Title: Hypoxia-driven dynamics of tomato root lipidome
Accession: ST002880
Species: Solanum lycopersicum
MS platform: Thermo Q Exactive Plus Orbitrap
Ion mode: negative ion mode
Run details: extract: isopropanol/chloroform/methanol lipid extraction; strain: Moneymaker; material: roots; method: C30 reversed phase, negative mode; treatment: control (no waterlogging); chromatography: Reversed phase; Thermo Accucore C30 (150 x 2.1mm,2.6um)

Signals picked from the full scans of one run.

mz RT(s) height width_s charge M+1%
117.9177 459 4.4e5 6 - -
201.8583 459 1.7e5 127 - -
581.3653 459 1.3e5 9 1 25
259.9005 461 3.8e5 132 - -
580.3619 461 4.2e5 11 - -
256.9062 461 2.0e5 131 - -
113.0228 461 1.1e5 6 - -
144.9780 461 1.0e5 14 - -
134.8933 462 5.5e5 7 - -
522.3563 462 3.1e5 9 1 32
115.9153 462 1.1e5 6 - -
115.9157 462 8.6e4 3 - -
214.9087 462 7.1e4 28 - -
131.9143 465 3.6e5 33 - -
734.4767 465 7.3e4 9 - -
100.9245 467 4.0e5 2 - -
112.9460 467 7.7e4 3 - -
117.9177 468 4.9e5 6 - -
134.8936 468 4.7e5 2 - -
134.9205 468 1.5e5 2 - -
115.9149 468 1.2e5 6 - -
144.9163 468 1.1e5 24 - -
115.8792 468 1.0e5 5 - -
112.9799 468 8.6e4 3 - -
115.9152 471 1.0e5 11 - -
115.8793 471 9.4e4 4 - -
100.9245 472 4.0e5 13 - -
417.8757 472 2.9e5 123 - -
213.9101 472 2.0e5 125 - -
115.9158 472 8.4e4 6 - -
112.9461 473 8.1e4 4 - -
418.8761 475 1.2e5 67 - -
113.0229 475 1.1e5 6 - -
112.9801 475 9.0e4 6 - -
115.9591 475 8.7e4 3 - -
840.5395 475 8.1e4 32 - -
327.2905 476 9.3e4 8 1 23
115.8796 477 9.8e4 6 - -
112.9459 477 9.1e4 6 - -
113.0235 478 1.2e5 3 - -
117.9177 480 4.3e5 11 - -
144.8670 480 9.0e4 6 - -
210.9158 481 1.2e5 112 - -
335.9121 481 8.9e4 101 1 26
113.0228 481 1.2e5 5 - -
115.9598 481 1.0e5 13 - -
112.9803 481 9.9e4 17 - -
144.9787 481 8.9e4 16 1 13
160.9344 482 1.2e5 204 - -
134.8933 483 5.4e5 8 - -
100.9245 483 4.0e5 3 - -
115.8784 483 1.0e5 8 - -
112.9449 483 9.9e4 4 - -
144.8651 483 9.3e4 5 - -
117.9177 485 4.5e5 5 - -
115.9151 485 1.2e5 8 - -
112.9804 485 1.1e5 12 - -
144.9172 485 1.1e5 26 - -
115.9603 485 1.0e5 5 - -
144.9796 485 7.9e4 3 - -
158.9673 487 7.5e4 5 - -
428.1870 488 4.0e5 13 1 30
112.9802 488 1.3e5 9 - -
112.9460 488 1.2e5 5 - -
115.9153 488 1.1e5 12 - -
115.8788 488 9.7e4 8 - -
144.9168 488 8.6e4 17 - -
399.3478 488 8.5e4 9 1 33
542.1643 488 7.9e4 6 - -
383.1895 488 2.3e5 14 1 25
158.9677 488 8.2e4 6 - -
752.4870 488 7.6e4 14 1 44
117.9177 490 4.4e5 6 - -
115.9593 490 9.6e4 5 - -
144.9780 490 7.6e4 5 - -
100.9245 491 3.4e5 6 - -
113.0232 491 1.4e5 4 - -
117.9177 494 4.2e5 13 - -
100.9245 494 3.4e5 4 - -
115.9154 494 1.1e5 10 - -
260.8989 494 1.1e5 130 - -
144.9165 494 1.0e5 14 - -
226.9780 494 4.8e5 24 1 6
113.0230 494 1.6e5 7 - -
593.4058 494 1.5e5 5 - -
112.9804 494 1.4e5 11 - -
158.9674 494 8.6e4 7 - -
112.9460 496 1.3e5 5 - -
160.9727 497 4.6e5 76 - -
112.9802 497 1.3e5 14 - -
112.9445 498 1.1e5 6 - -
134.8936 498 3.4e5 3 - -
131.9143 498 3.1e5 13 - -
158.9897 500 8.6e4 9 - -
115.9151 502 9.7e4 21 - -
261.9141 504 7.5e4 25 - -
113.9248 504 6.4e5 5 - -
142.9278 504 6.0e5 7 - -
115.8791 504 8.8e4 18 - -
144.9168 505 9.5e4 10 - -
176.9122 505 1.3e5 2 - -
117.9177 506 3.5e5 3 - -
112.9454 507 1.2e5 12 - -
624.4246 509 3.1e5 15 1 38
146.9222 509 1.1e5 3 - -
619.4215 510 3.3e5 19 - -
620.4250 511 1.1e5 19 1 27
399.3479 511 6.8e4 9 - -
144.8654 513 9.1e4 8 - -
158.9092 513 8.8e4 8 - -
115.8791 513 1.0e5 14 - -
130.9277 514 3.1e5 45 - -
134.9205 514 1.6e5 43 - -
112.9801 514 1.3e5 18 - -
115.9150 514 1.2e5 12 1 15
158.9675 514 1.0e5 28 - -
144.9164 514 9.9e4 25 - -
158.9688 514 7.3e4 19 - -
117.9177 516 4.9e5 11 - -
131.9143 516 3.5e5 13 - -
837.4827 516 2.0e5 6 1 44
112.9807 516 1.1e5 6 - -
158.9897 516 8.9e4 11 - -
160.9344 517 1.0e5 33 - -
115.8778 517 7.9e4 7 - -
853.4871 518 3.6e5 6 1 53
159.0401 518 8.1e4 18 - -
303.8984 519 5.4e5 28 - -
134.8933 519 4.7e5 27 - -
214.9087 519 6.9e4 29 - -
144.8661 520 8.8e4 14 - -
594.3777 521 1.8e5 13 1 37
158.9897 522 9.4e4 11 - -
112.9458 524 1.3e5 10 - -
112.9804 524 1.1e5 7 - -
117.9177 524 4.3e5 9 - -
101.9399 524 2.0e5 78 - -
113.0230 524 1.5e5 10 - -
113.9875 525 4.2e5 96 - -
903.4569 525 1.1e5 5 1 68
198.8636 525 9.0e4 39 - -
115.9601 525 8.6e4 3 - -
633.4369 525 9.7e4 11 1 41
115.8782 526 9.7e4 4 - -
336.8556 527 7.3e4 33 - -
112.9801 530 1.2e5 11 - -
144.9171 530 9.1e4 21 - -
134.8933 530 5.1e5 8 - -
417.8757 530 2.1e5 25 1 40
128.9272 530 1.5e5 5 - -
112.9449 530 1.4e5 12 - -
146.9378 530 1.2e5 5 - -
210.9158 530 1.0e5 47 - -
244.8484 530 8.9e4 11 - -
144.8651 530 8.9e4 15 - -
118.9228 532 5.6e5 23 - -
199.8503 532 4.1e5 28 1 24
100.9245 532 3.7e5 5 - -
213.9101 532 2.2e5 33 - -
257.9084 532 1.9e5 27 - -
304.8984 532 1.4e5 27 - -
115.9153 532 1.1e5 14 - -
335.9122 532 6.9e4 16 1 27
134.8936 533 4.1e5 4 - -
115.8788 534 9.6e4 13 - -
119.9229 534 7.7e4 36 - -
130.9277 535 2.9e5 18 - -
101.9227 535 1.3e5 84 - -
341.3061 535 6.9e4 9 - -
144.9169 536 1.0e5 14 - -
117.9177 537 4.3e5 7 - -
131.9143 537 3.4e5 23 - -
130.9277 537 2.9e5 19 - -
134.9205 537 1.6e5 26 - -
112.9801 537 1.3e5 29 - -
113.0223 537 1.1e5 4 - -
115.9153 537 1.1e5 18 - -
144.9164 537 1.0e5 9 - -
274.8957 537 8.9e4 39 - -
607.4217 537 1.6e5 9 - -
144.9776 537 8.2e4 4 - -
100.9245 539 3.9e5 10 - -
115.9602 541 1.0e5 5 - -
158.9082 542 7.5e4 3 - -
102.9305 543 1.2e5 39 - -
517.3896 543 9.6e4 6 1 33
160.9899 543 7.1e4 48 - -
159.9777 545 4.7e5 80 - -
158.9674 545 1.1e5 9 - -
765.4711 545 1.0e5 7 1 31
101.9226 545 1.1e5 19 - -
149.9357 546 4.9e5 17 - -
131.9143 547 3.2e5 2 - -
796.5136 547 1.2e5 18 1 59
117.9177 548 4.6e5 8 - -
112.9460 548 1.2e5 7 - -
115.8796 548 1.1e5 7 - -
158.9107 548 8.7e4 14 - -
226.9780 548 5.0e5 47 - -
160.9173 548 2.2e5 50 - -
115.9150 548 1.2e5 11 - -
158.9675 548 1.0e5 14 - -
144.9166 549 9.9e4 13 - -
115.9594 549 1.1e5 17 - -
144.9787 549 8.9e4 23 - -
159.0390 549 8.5e4 22 - -
131.9143 550 3.0e5 4 - -
134.8933 551 4.0e5 11 - -
113.0231 551 1.6e5 21 - -
620.4248 551 1.0e5 12 - -
137.0232 551 8.2e4 104 - -
121.0281 551 1.7e5 179 1 13
194.0814 552 7.2e4 142 - -
158.9086 553 9.0e4 8 - -
158.9799 553 8.0e4 75 - -
160.9782 553 1.8e5 77 - -
142.9277 554 6.4e5 3 1 3
131.9143 554 3.2e5 3 - -
619.4215 554 2.4e5 17 - -
113.0225 554 1.4e5 3 - -
117.9177 555 4.3e5 5 - -
115.8784 555 9.3e4 12 - -
112.9874 558 1.3e5 11 - -
112.9448 559 1.5e5 11 - -
113.0221 559 9.3e4 3 - -
113.0229 561 1.7e5 6 - -
803.1965 561 1.7e5 5 1 73
146.9222 561 1.3e5 18 - -
149.9357 563 4.6e5 21 - -
112.9806 563 1.5e5 33 - -
633.4371 563 1.1e5 9 1 48
113.9248 564 4.4e5 12 - -
142.9277 564 4.0e5 4 - -
148.9176 564 9.2e4 145 - -
112.9455 564 1.3e5 4 - -
638.4402 565 1.5e5 10 1 35
112.9804 565 1.2e5 13 - -
708.4611 565 6.9e4 12 - -
112.9463 568 7.6e4 3 - -
112.9800 571 1.2e5 3 - -
839.4982 571 2.4e5 6 1 59
112.9807 571 9.8e4 3 - -
248.9602 571 7.3e4 6 - -
117.9351 572 3.9e5 4 - -
117.9177 573 2.7e5 14 - -
817.4874 573 1.9e5 7 1 46
626.4251 573 1.4e5 14 - -
558.4372 574 1.8e5 4 1 44
672.4149 574 1.1e5 5 1 64
109.0663 575 1.5e5 7 - -
112.9800 575 1.2e5 6 - -
109.1778 575 9.0e4 7 - -
158.9673 575 7.6e4 8 - -
117.9349 576 6.5e5 6 - -
156.9799 576 5.7e5 10 - -
117.9177 576 3.3e5 6 - -
115.8784 576 7.7e4 4 - -
144.9161 576 7.3e4 9 - -
142.9278 577 4.7e5 11 - -
622.4404 577 1.1e5 16 - -
608.3934 578 1.4e5 13 - -
134.8933 579 4.3e5 4 - -
131.9143 579 2.2e5 19 - -
112.9803 580 1.2e5 6 - -
691.4343 581 1.5e5 30 - -
158.9679 581 6.9e4 10 - -
134.8934 582 6.4e5 10 - -
550.3878 582 6.1e5 9 1 34
113.9248 582 5.8e5 6 - -
100.9244 582 3.2e5 4 - -
130.9277 582 2.4e5 19 - -
136.8904 582 2.0e5 20 - -
222.8777 582 1.6e5 29 - -
838.4329 582 1.5e5 5 1 61
219.8780 582 1.1e5 16 - -
218.8774 582 8.2e4 17 - -
135.8936 582 7.2e4 40 - -
216.8791 582 1.1e5 17 - -
780.4824 582 7.5e4 8 1 45
220.8769 583 1.2e5 16 - -
149.9357 584 4.2e5 4 - -
336.8555 584 8.0e4 12 - -
274.8957 584 7.3e4 14 - -
621.4372 584 2.8e5 17 - -
224.8798 584 8.0e4 15 - -
791.4950 585 2.4e5 7 1 47
115.9150 585 8.7e4 9 - -
806.4966 585 7.5e4 7 1 45
144.9166 585 7.3e4 9 - -
817.4869 586 1.1e5 8 1 41
158.9674 588 8.9e4 31 - -
117.9177 588 3.5e5 12 - -
113.0230 588 1.6e5 12 - -
115.9589 588 8.1e4 6 - -
102.9311 588 7.8e4 6 - -
159.0380 588 7.4e4 6 - -
142.9278 589 5.3e5 12 - -
149.9357 589 4.9e5 38 - -
810.5292 589 1.3e5 11 - -
144.8657 589 8.3e4 19 - -
117.9351 590 5.9e5 3 - -
158.9096 590 8.3e4 28 - -
144.9167 591 6.7e4 11 - -
112.9800 591 1.5e5 14 - -
112.9455 591 1.5e5 20 - -
158.9896 591 1.0e5 39 - -
128.9272 591 8.7e4 33 - -
811.5326 591 7.1e4 9 - -
100.9245 592 3.3e5 8 - -
129.0544 592 1.0e5 284 - -
115.9603 593 9.0e4 18 - -
158.9808 593 7.9e4 14 - -
142.9278 593 6.2e5 4 1 3
789.5158 593 1.6e5 5 1 53
102.9305 593 1.0e5 28 - -
115.9152 593 9.7e4 15 - -
158.9688 593 8.2e4 9 - -
144.9171 593 8.1e4 3 - -
113.9248 594 6.4e5 14 - -
146.9265 594 1.6e5 45 - -
145.9256 594 1.6e5 39 - -
115.9236 594 1.2e5 47 - -
784.5134 594 9.2e4 7 1 43
117.9237 595 1.3e5 46 - -
115.9227 595 8.4e4 38 - -
131.9144 596 3.1e5 26 - -
342.8549 596 9.9e4 28 - -
144.9790 596 7.0e4 16 - -
772.5134 597 3.1e5 8 1 51
160.9344 598 1.0e5 29 - -
257.9084 599 1.5e5 30 - -
729.4716 600 1.4e5 6 1 41
805.4868 600 1.0e5 8 1 52
767.4870 600 5.2e5 7 1 51
115.8787 600 1.0e5 8 - -
144.8660 600 8.8e4 20 - -
303.8984 603 4.6e5 26 1 22
256.9062 603 1.8e5 26 - -
112.9801 603 1.5e5 20 - -
144.9162 603 9.9e4 24 - -
115.9586 603 7.7e4 13 - -
187.9258 603 7.6e4 27 - -
198.8636 603 7.6e4 25 - -
118.9314 603 7.3e4 35 - -
160.9900 603 7.2e4 45 - -
118.9228 603 5.1e5 19 - -
100.9245 603 3.8e5 6 - -
199.8503 603 3.4e5 26 1 21
764.4873 603 2.3e5 6 1 64
213.9101 603 2.0e5 35 - -
201.8583 603 1.6e5 24 - -
118.9351 603 1.3e5 39 - -
260.8989 603 1.1e5 25 - -
115.9153 603 1.0e5 14 - -
114.9885 603 1.0e5 146 - -
115.9157 603 8.1e4 3 - -
417.8757 605 1.6e5 26 1 40
134.9205 605 1.5e5 8 - -
144.9173 605 9.5e4 8 - -
117.9177 606 4.6e5 23 - -
101.9323 606 4.2e5 46 1 7
146.9205 606 3.5e5 45 - -
160.9173 606 2.8e5 45 - -
920.5953 606 2.2e5 18 1 61
824.5450 606 1.4e5 8 1 43
618.4773 606 1.3e5 9 1 28
744.5270 606 1.2e5 8 1 42
115.9405 606 7.2e4 33 - -
130.9277 609 2.6e5 16 - -
112.9463 609 1.1e5 11 - -
274.8958 609 9.3e4 25 - -
798.5293 609 5.7e5 16 1 52
722.4770 609 2.1e5 16 1 44
115.9596 609 1.1e5 16 - -
101.9226 609 9.7e4 46 - -
144.9786 609 8.2e4 16 - -
159.0393 609 8.0e4 18 - -
134.8936 611 3.6e5 5 - -
118.9313 612 7.0e4 5 - -
200.8582 613 6.2e5 26 - -
118.9228 613 4.9e5 9 - -
259.9006 613 3.7e5 26 1 9
118.9255 613 2.3e5 10 - -
134.9206 613 1.5e5 9 - -
752.5235 613 1.4e5 6 1 56
729.4711 613 1.4e5 8 1 41
144.9282 613 9.6e4 38 - -
228.9937 613 7.2e4 122 - -
333.8560 613 6.9e4 26 - -
226.9780 614 5.2e5 26 - -
113.9875 614 4.5e5 34 - -
815.4986 614 4.2e5 10 1 48
136.8904 614 1.3e5 15 - -
210.9158 614 1.1e5 37 - -
158.9678 614 9.2e4 9 - -
567.3903 614 9.1e4 14 1 44
144.9170 614 8.9e4 11 - -
158.9690 614 7.4e4 6 - -
142.9278 614 6.5e5 7 - -
158.9813 614 8.7e4 28 - -
